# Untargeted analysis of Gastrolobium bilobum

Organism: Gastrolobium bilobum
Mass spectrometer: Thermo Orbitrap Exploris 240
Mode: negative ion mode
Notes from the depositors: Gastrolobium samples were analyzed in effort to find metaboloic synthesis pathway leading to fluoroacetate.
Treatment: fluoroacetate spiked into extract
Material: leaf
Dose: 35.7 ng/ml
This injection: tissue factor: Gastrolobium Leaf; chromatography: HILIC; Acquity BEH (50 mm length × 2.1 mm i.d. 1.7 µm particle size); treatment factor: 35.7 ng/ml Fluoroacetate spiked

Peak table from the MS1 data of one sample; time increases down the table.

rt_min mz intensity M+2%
2.03 519.1928 8.8e4 -
2.03 332.0964 5.7e4 -
2.03 247.9600 5.1e4 -
2.03 319.0648 1.5e5 -
2.03 269.0879 7.4e4 -
2.04 461.1514 5.9e4 -
2.04 173.0091 4.8e4 -
2.04 327.0310 2.9e5 -
2.04 193.0600 2.1e5 -
2.04 399.9716 6.0e4 -
2.04 374.0942 4.8e4 -
2.04 226.9964 1.0e5 -
2.04 290.9524 9.9e4 -
2.04 503.1626 6.9e4 -
2.04 217.0830 1.5e5 -
2.04 288.9546 1.3e5 -
2.04 273.9786 1.3e5 -
2.04 271.0684 1.1e5 -
2.04 146.0347 5.5e4 -
2.05 344.0402 4.2e5 -
2.05 245.9842 1.5e5 -
2.05 182.9783 9.2e4 -
2.05 366.0224 7.8e4 -
2.05 363.0913 5.7e4 -
2.05 290.9810 5.6e4 -
2.05 289.0400 5.3e4 -
2.05 68.9959 1.3e5 -
2.05 182.9802 5.9e4 -
2.05 254.0518 8.5e4 -
2.05 383.1196 6.2e5 -
2.05 375.0521 3.8e5 -
2.05 347.0596 1.5e5 -
2.05 371.1197 1.2e5 -
2.05 395.0184 7.2e4 -
2.05 225.0615 6.3e4 -
2.05 346.9784 5.6e4 -
2.05 217.9918 5.1e4 -
2.05 80.0016 4.8e4 -
2.06 325.0778 5.4e4 -
2.06 305.0126 1.5e5 -
2.06 227.0546 8.4e4 -
2.06 601.1601 7.9e4 -
2.06 321.0829 5.3e4 -
2.06 59.2417 2.9e5 -
2.06 383.0835 2.5e5 -
2.06 523.0892 1.9e5 -
2.06 421.1287 1.6e5 -
2.06 497.1126 5.6e4 -
2.06 359.1195 5.0e4 -
2.07 320.0923 5.3e5 -
2.07 120.0316 1.8e5 -
2.07 52.7926 1.9e5 -
2.07 550.0243 1.7e5 -
2.07 552.1863 1.4e5 -
2.07 431.1407 1.3e5 -
2.07 188.9416 3.0e5 -
2.07 50.5672 2.3e5 -
2.07 400.0919 1.9e5 -
2.07 186.9341 1.6e5 -
2.07 417.1255 7.5e4 -
2.07 141.9363 6.0e4 -
2.07 660.0453 5.6e4 -
2.08 482.0368 3.0e5 -
2.08 173.9262 1.9e5 -
2.08 185.9474 1.7e5 -
2.08 349.8672 1.6e5 -
2.08 115.0037 1.3e5 -
2.08 143.9520 1.3e5 -
2.08 175.9418 1.1e5 -
2.08 96.7797 1.1e5 -
2.08 489.1463 1.0e5 -
2.08 429.1252 9.5e4 -
2.08 173.0092 8.8e4 -
2.08 59.3533 6.3e4 -
2.08 551.1829 6.2e5 -
2.08 436.0316 1.6e5 -
2.08 249.9422 1.5e5 -
2.08 642.0352 1.4e5 -
2.08 157.9314 1.3e5 -
2.08 267.9529 1.3e5 -
2.08 100.9336 1.3e5 -
2.08 129.9364 1.2e5 -
2.08 536.1809 1.1e5 -
2.08 521.1724 5.2e5 -
2.08 189.9402 1.2e5 -
2.08 175.0612 1.1e5 -
2.08 99.0087 8.4e4 -
2.08 237.0252 4.8e4 -
2.08 401.1302 3.8e5 -
2.08 227.0590 1.6e5 -
2.08 66.0098 1.5e5 -
2.08 203.9367 1.4e5 -
2.08 98.9068 1.3e5 -
2.08 240.0806 6.0e4 -
2.09 535.1772 5.3e5 -
2.09 59.2419 3.7e5 -
2.09 441.0336 1.6e5 -
2.09 68.9958 1.1e5 -
2.09 471.0754 7.6e4 -
2.09 469.1173 1.2e5 -
2.09 418.1203 1.1e5 -
2.09 355.1250 7.4e4 -
2.09 547.1883 2.0e5 -
2.09 155.8742 8.7e4 -
2.10 427.1072 4.6e5 -
2.10 248.9600 1.7e5 -
2.10 288.9546 1.7e5 -
2.10 254.0154 1.0e5 -
2.10 477.1037 8.8e4 -
2.10 89.0244 5.9e5 -
2.10 359.1195 4.9e5 -
2.10 376.1098 4.5e5 -
2.10 313.1140 2.6e5 -
2.10 367.9066 1.2e5 -
2.10 207.0510 1.0e5 -
2.10 226.9964 9.0e4 -
2.10 394.8906 7.8e4 -
2.10 395.0185 7.2e4 -
2.10 351.0882 5.8e4 -
2.10 289.0400 5.8e4 -
2.10 281.0878 4.1e5 -
2.10 349.0907 1.4e5 -
2.10 191.0658 1.3e5 -
2.10 290.9523 1.2e5 -
2.10 316.9478 7.0e4 -
2.10 419.1411 6.3e4 -
2.10 463.1674 5.6e4 -
2.10 319.0648 5.4e4 -
2.10 479.1617 5.1e4 -
2.10 326.9035 6.7e4 -
2.11 145.0619 2.0e5 -
2.11 213.0495 1.4e5 -
2.11 225.0616 1.4e5 -
2.11 349.0757 8.8e4 -
2.11 281.0367 7.1e4 -
2.11 100.9335 5.2e4 -
2.11 293.0493 5.2e4 -
2.11 327.0311 2.2e5 -
2.11 371.1196 2.1e5 -
2.11 224.8036 4.9e4 -
2.11 191.0473 1.1e5 -
2.11 197.9632 7.3e4 -
2.11 399.9714 7.0e4 -
2.11 138.8601 6.2e4 -
2.11 227.0531 5.7e4 -
2.11 68.9959 1.2e5 -
2.11 168.9894 5.6e4 -
2.12 104.0353 3.2e5 -
2.12 313.0308 1.2e5 -
2.12 182.9992 8.5e4 -
2.12 365.0213 5.8e4 -
2.12 446.1517 1.1e5 -
2.12 344.9791 8.0e4 -
2.12 461.1512 6.4e4 -
2.12 182.9802 5.7e4 -
2.12 245.0337 5.3e5 -
2.12 331.9842 4.4e5 -
2.12 172.0227 3.2e5 -
2.12 307.9976 9.0e4 -
2.12 418.1562 8.3e4 -
2.12 290.9704 6.9e4 -
2.12 203.9600 6.2e4 -
2.12 188.9333 5.0e4 -
2.12 244.9634 3.4e5 -
2.12 318.0807 3.0e5 -
2.12 347.0596 2.7e5 -
2.12 231.0599 1.6e5 -
2.12 189.0130 1.0e5 -
2.12 240.0101 9.9e4 -
2.12 189.0404 5.3e4 -
2.12 194.9885 4.9e4 -
2.12 175.9418 7.1e4 -
2.12 551.1233 7.0e4 -
2.13 405.0655 1.3e5 -
2.13 231.9467 8.8e4 -
2.13 163.0249 7.0e4 -
2.13 175.0612 6.4e4 -
2.13 157.9313 5.7e4 -
2.13 384.1230 4.2e5 -
2.13 175.0473 4.0e5 -
2.13 243.0346 1.7e5 -
2.13 132.0415 1.7e5 -
2.13 367.1108 9.3e4 -
2.13 311.0223 8.5e4 -
2.13 327.0934 6.9e4 -
2.13 189.9403 5.3e4 -
2.13 325.0777 2.7e5 -
2.13 297.0827 7.0e4 -
2.13 79.0176 5.6e4 -
2.14 329.0825 7.8e4 -
2.14 285.0817 3.0e5 -
2.14 345.0916 2.6e5 -
2.14 323.1097 1.6e5 -
2.14 353.0692 1.6e5 -
2.14 287.0499 1.1e5 -
2.14 363.0246 6.9e4 -
2.14 199.0336 5.5e5 -
2.14 271.9743 2.4e5 -
2.14 267.0211 2.1e5 -
2.14 273.9787 1.3e5 -
2.14 216.0238 1.1e5 -
2.14 230.9710 8.2e4 -
2.14 335.0086 7.7e4 -
2.14 365.0725 5.7e4 -
2.14 461.1514 5.4e4 -
2.14 309.0317 5.2e4 -
2.15 182.9992 9.2e4 -
2.15 377.0859 5.5e4 -
2.15 289.0401 6.4e4 -
2.15 197.9633 1.1e5 -
2.15 326.9034 6.9e4 -
2.15 316.9480 5.6e4 -
2.15 319.0649 5.1e4 -
2.15 146.9659 1.2e5 -
2.15 188.9331 5.1e4 -
2.15 365.0214 5.0e4 -
2.16 68.9959 1.1e5 -
2.16 227.0612 5.8e4 -
2.16 217.9918 1.7e5 -
2.16 289.0173 1.1e5 -
2.16 357.1039 9.3e4 -
2.16 168.0279 8.9e4 -
2.16 305.0491 4.9e5 -
2.16 254.0517 4.7e5 -
2.16 315.0811 4.3e5 -
2.16 360.0914 1.8e5 -
2.16 286.9740 1.5e5 -
2.16 355.0460 1.5e5 -
2.16 273.9423 1.3e5 -
2.16 376.0555 1.1e5 -
2.16 180.9813 1.0e5 -
2.16 231.9165 9.9e4 -
2.16 266.0047 7.6e4 -
2.16 175.0612 7.0e4 -
2.16 427.0324 5.3e4 -
2.16 324.0314 5.2e4 -
2.17 325.0777 5.3e5 -
2.17 337.0632 3.2e5 -
2.17 338.1094 3.0e5 -
2.17 317.0101 2.0e5 -
2.17 128.0353 2.0e5 -
2.17 359.0448 1.7e5 -
2.17 227.9368 1.6e5 -
2.17 245.9708 1.6e5 -
2.17 302.0493 1.3e5 -
2.17 313.9583 1.0e5 -
2.17 230.9126 9.8e4 -
2.17 347.0182 9.3e4 -
2.17 102.0560 9.0e4 -
2.17 157.9314 8.1e4 -
2.17 129.0193 8.0e4 -
2.17 174.0885 6.4e4 -
2.17 193.0353 6.0e4 -
2.17 251.9892 5.5e4 -
2.17 354.9614 4.9e4 -
2.17 299.9191 5.1e5 -
2.17 214.0333 4.4e5 -
2.17 236.0152 3.6e5 -
2.17 115.0037 2.2e5 -
2.17 369.0003 1.1e5 -
2.17 231.9470 9.3e4 -
2.17 232.9104 9.2e4 -
2.17 231.0234 9.0e4 -
2.17 267.9527 7.7e4 -
2.17 175.9418 7.4e4 -
2.17 210.0701 5.2e4 -
2.17 147.0299 2.9e5 -
2.17 304.0028 1.8e5 -
2.17 135.0299 1.4e5 -
2.17 263.0602 6.2e4 -
2.17 93.0206 1.6e5 -
2.17 68.0016 1.6e5 -
2.17 285.0828 7.6e4 -
2.17 202.0847 6.8e4 -
2.17 408.8807 5.0e4 -
2.18 343.0459 1.5e5 -
2.18 237.0616 1.1e5 -
2.18 192.0538 6.9e4 -
2.18 533.1723 1.5e5 -
2.18 180.9731 1.4e5 -
2.18 222.9836 1.2e5 -
2.18 260.0469 7.2e4 -
2.18 316.9479 1.1e5 -
2.18 182.9778 9.3e4 -
2.18 258.9159 1.4e5 -
2.18 290.9810 8.6e4 -
2.19 259.0435 6.3e5 -
2.19 327.0310 2.1e5 -
2.19 248.9604 1.6e5 -
2.19 269.0879 9.0e4 -
2.19 201.0017 8.8e4 -
2.19 405.1014 5.0e5 -
2.19 461.1513 1.6e5 -
2.19 332.0834 1.1e5 -
2.19 129.9758 7.5e4 -
2.19 290.9711 6.3e4 -
2.19 305.0647 6.3e4 -
2.19 365.0214 5.2e4 -
2.20 404.1046 1.5e5 -
2.20 171.0064 1.5e5 -
2.20 377.0855 8.2e4 -
2.20 238.9939 6.9e4 -
2.20 91.0082 3.5e5 -
2.20 68.9959 1.2e5 -
2.20 250.0182 7.1e4 -
2.20 99.0088 4.8e4 -
2.20 91.0000 3.5e5 -
2.20 401.1302 1.6e5 -
2.20 87.0087 1.2e5 -
2.20 182.9977 1.2e5 -
2.20 394.8907 9.1e4 -
2.20 547.1884 8.6e4 -
2.20 355.1247 5.3e4 -
2.20 168.9893 4.8e4 -
2.21 277.0371 1.2e5 -
2.21 418.1202 1.0e5 -
2.21 469.1176 9.2e4 -
2.21 379.0843 5.5e4 -
2.21 395.0182 5.2e4 -
2.21 91.0004 3.3e5 -
2.21 159.8868 5.2e4 -
2.22 330.0443 1.9e5 -
2.22 180.8997 6.3e4 -
2.22 418.0605 5.1e4 -
2.22 240.0806 5.0e4 -
2.22 202.0357 4.8e4 -
2.22 243.0180 9.6e4 -
2.22 90.9999 4.1e5 -
2.22 116.9284 6.7e4 -
2.22 228.9794 5.0e4 -
2.22 317.0549 4.2e5 -
2.23 406.1202 1.9e5 -
2.23 343.1246 9.8e4 -
2.23 379.1011 9.0e4 -
2.23 457.1177 7.1e4 -
2.23 389.1303 1.5e5 -
2.23 197.9632 1.5e5 -
2.23 535.1882 1.1e5 -
2.23 227.0539 6.6e4 -
2.23 146.9660 3.0e5 -
2.23 182.9991 1.0e5 -
2.23 326.9034 1.3e5 -
2.23 229.0099 7.0e4 -
2.23 116.9285 5.5e4 -
2.23 328.9039 4.9e4 -
2.24 226.9964 1.0e5 -
2.24 260.9162 5.2e4 -
2.24 305.0491 5.1e5 -
2.24 68.9959 1.1e5 -
2.24 229.0117 7.8e4 -
2.24 335.0597 2.7e5 -
2.24 306.0765 2.2e5 -
2.24 403.0472 9.2e4 -
2.24 233.9298 3.4e5 -
2.24 331.9842 2.9e5 -
2.24 401.0938 2.6e5 -
2.24 273.9423 2.3e5 -
2.24 459.1356 2.1e5 -
2.24 330.0677 1.9e5 -
2.24 387.0310 1.9e5 -
2.24 115.0037 1.4e5 -
2.24 249.9423 1.3e5 -
2.24 535.1521 8.9e4 -
2.24 366.9973 8.4e4 -
2.24 361.9948 7.0e4 -
2.24 143.9520 6.2e4 -
2.24 357.1040 5.4e4 -
2.24 381.0651 5.3e4 -
2.24 311.0150 4.8e4 -
2.25 325.0777 5.8e5 -
2.25 365.0490 3.6e5 -
2.25 390.8705 2.8e5 -
2.25 227.9368 2.6e5 -
2.25 355.0459 1.6e5 -
2.25 188.9416 1.4e5 -
2.25 363.8764 5.5e4 -
2.25 388.8763 5.2e4 -
2.25 147.0299 1.8e5 -
2.25 248.9218 1.4e5 -
2.25 185.9474 7.7e4 -
2.25 203.9367 7.3e4 -
2.25 336.0633 5.2e4 -
2.25 384.1231 1.4e5 -
2.25 186.9342 8.7e4 -
2.25 306.0526 7.5e4 -
2.26 296.9815 3.3e5 -
2.26 401.1300 6.7e4 -
2.26 157.9314 6.5e4 -
2.26 408.8807 5.3e4 -
2.26 230.9127 2.0e5 -
2.26 264.8819 8.5e4 -
2.26 252.9732 6.0e4 -
2.26 316.8531 5.7e4 -
2.26 164.9570 2.3e5 -
2.26 284.9160 9.5e4 -
2.26 227.0590 8.3e4 -
2.26 218.9653 6.6e4 -
2.26 226.8012 6.2e4 -
2.26 198.8948 6.0e4 -
2.26 193.0239 5.9e4 -
